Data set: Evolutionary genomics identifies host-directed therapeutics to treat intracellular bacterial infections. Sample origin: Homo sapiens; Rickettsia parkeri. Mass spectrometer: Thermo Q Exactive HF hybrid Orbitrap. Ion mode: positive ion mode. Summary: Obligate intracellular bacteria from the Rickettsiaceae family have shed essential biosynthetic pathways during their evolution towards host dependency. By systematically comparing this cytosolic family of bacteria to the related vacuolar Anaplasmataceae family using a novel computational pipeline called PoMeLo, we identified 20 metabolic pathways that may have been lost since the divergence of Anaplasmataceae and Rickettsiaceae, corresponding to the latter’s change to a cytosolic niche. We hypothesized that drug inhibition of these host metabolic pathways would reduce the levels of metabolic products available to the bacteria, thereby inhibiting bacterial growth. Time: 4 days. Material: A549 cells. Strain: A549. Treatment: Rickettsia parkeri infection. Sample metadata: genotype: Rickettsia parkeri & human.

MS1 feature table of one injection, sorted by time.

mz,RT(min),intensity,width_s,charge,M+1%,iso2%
462.756,9.49,2.3e5,3,-,-,-
214.080,9.50,7.1e5,3,-,-,-
214.148,9.50,2.1e5,13,-,-,-
378.177,9.50,9.9e5,3,1,22,-
243.158,9.50,7.7e5,3,2,21,-
257.124,9.50,6.3e5,3,-,-,-
293.098,9.50,5.1e5,7,-,-,-
184.060,9.50,4.6e5,6,-,-,-
595.817,9.50,2.5e5,2,-,-,-
433.193,9.50,2.4e5,2,-,-,-
612.815,9.51,4.3e5,3,2,62,-
261.661,9.51,2.4e5,5,-,-,-
808.941,9.51,2.2e5,2,-,-,-
292.697,9.52,5.8e5,3,-,-,-
559.346,9.52,5.4e5,5,2,62,-
245.169,9.52,4.6e5,8,-,-,-
809.191,9.52,3.4e5,2,-,-,-
329.193,9.52,3.4e5,5,-,-,-
596.076,9.52,3.2e5,2,-,-,-
109.028,9.52,7.2e5,3,-,-,-
220.092,9.52,4.3e5,3,-,-,-
184.026,9.52,4.1e5,12,-,-,-
214.074,9.52,2.8e5,6,-,-,-
392.755,9.52,2.3e5,4,-,-,-
260.053,9.53,5.7e5,3,-,-,-
302.835,9.54,1.9e6,3,3,47,-
243.026,9.54,1.7e6,6,1,8,-
355.905,9.54,5.7e5,3,3,60,-
262.103,9.54,5.7e5,4,-,-,-
390.193,9.54,5.4e5,2,2,34,-
453.749,9.54,4.5e5,2,2,61,-
283.019,9.54,3.4e5,3,-,-,-
488.283,9.54,2.8e5,3,-,-,-
285.197,9.54,2.8e5,3,2,49,-
590.968,9.54,2.2e5,3,3,54,-
332.193,9.55,2.7e5,3,-,-,-
248.088,9.55,2.5e5,3,-,-,-
186.981,9.55,2.3e5,11,-,-,-
236.150,9.55,2.6e5,3,-,-,-
271.152,9.56,2.6e6,2,2,30,-
246.181,9.56,1.6e6,2,1,11,-
92.131,9.56,9.2e5,3,-,-,-
214.100,9.56,7.2e5,9,-,-,-
802.184,9.56,3.5e5,2,-,-,-
801.934,9.56,3.2e5,2,-,-,-
370.556,9.56,3.2e5,3,-,-,-
91.125,9.56,3.0e5,3,-,-,-
332.698,9.56,2.8e5,3,-,-,-
407.142,9.56,2.7e5,4,-,-,-
470.165,9.56,2.1e5,3,-,-,-
138.136,9.57,2.2e6,3,-,-,-
324.059,9.57,2.0e6,5,1,10,-
367.139,9.57,1.6e6,6,1,15,-
421.158,9.57,1.3e6,3,1,11,-
274.068,9.57,9.9e5,3,1,22,-
129.102,9.57,8.7e5,3,-,-,-
113.000,9.57,7.7e5,3,-,-,-
185.070,9.57,7.7e5,8,-,-,-
125.000,9.57,7.2e5,22,-,-,-
330.179,9.57,6.9e5,3,-,-,-
458.119,9.57,6.5e5,3,-,-,-
297.035,9.57,5.8e5,4,-,-,-
286.182,9.57,5.0e5,3,-,-,-
317.193,9.57,4.8e5,3,-,-,-
281.150,9.57,4.4e5,2,-,-,-
541.298,9.57,4.4e5,2,-,-,-
375.224,9.57,4.3e5,3,-,-,-
766.181,9.57,4.3e5,2,-,-,-
250.093,9.57,4.2e5,3,-,-,-
169.095,9.57,4.2e5,4,-,-,-
154.157,9.57,3.8e5,3,-,-,-
258.110,9.57,3.6e5,19,-,-,-
549.098,9.57,3.2e5,3,-,-,-
298.097,9.57,2.9e5,4,-,-,-
112.051,9.57,2.4e5,8,-,-,-
170.058,9.57,8.0e5,25,-,-,-
428.176,9.57,4.2e5,3,-,-,-
268.103,9.57,4.2e5,3,-,-,-
201.111,9.57,4.0e5,3,-,-,-
437.917,9.57,2.6e5,5,3,97,-
808.466,9.57,2.6e5,2,3,157,-
821.481,9.57,2.5e5,2,3,133,-
214.109,9.57,2.1e5,6,-,-,-
491.301,9.58,3.6e5,2,-,-,-
320.109,9.58,2.7e5,4,-,-,-
433.579,9.58,2.5e5,4,-,-,-
427.260,9.58,2.3e5,2,-,-,-
516.856,9.59,4.9e5,4,-,-,-
645.568,9.59,4.2e5,4,2,88,-
648.366,9.59,3.5e5,2,-,-,-
301.187,9.59,3.4e5,5,-,-,-
336.140,9.59,3.3e5,3,-,-,-
364.065,9.59,2.6e6,4,1,11,-
534.320,9.59,1.4e6,3,2,59,-
603.349,9.59,1.1e6,3,3,88,-
285.690,9.59,9.1e5,3,2,36,-
504.295,9.59,8.4e5,3,3,103,-
516.655,9.59,6.4e5,4,-,-,-
318.202,9.59,5.9e5,3,-,-,-
235.092,9.59,5.4e5,3,-,-,-
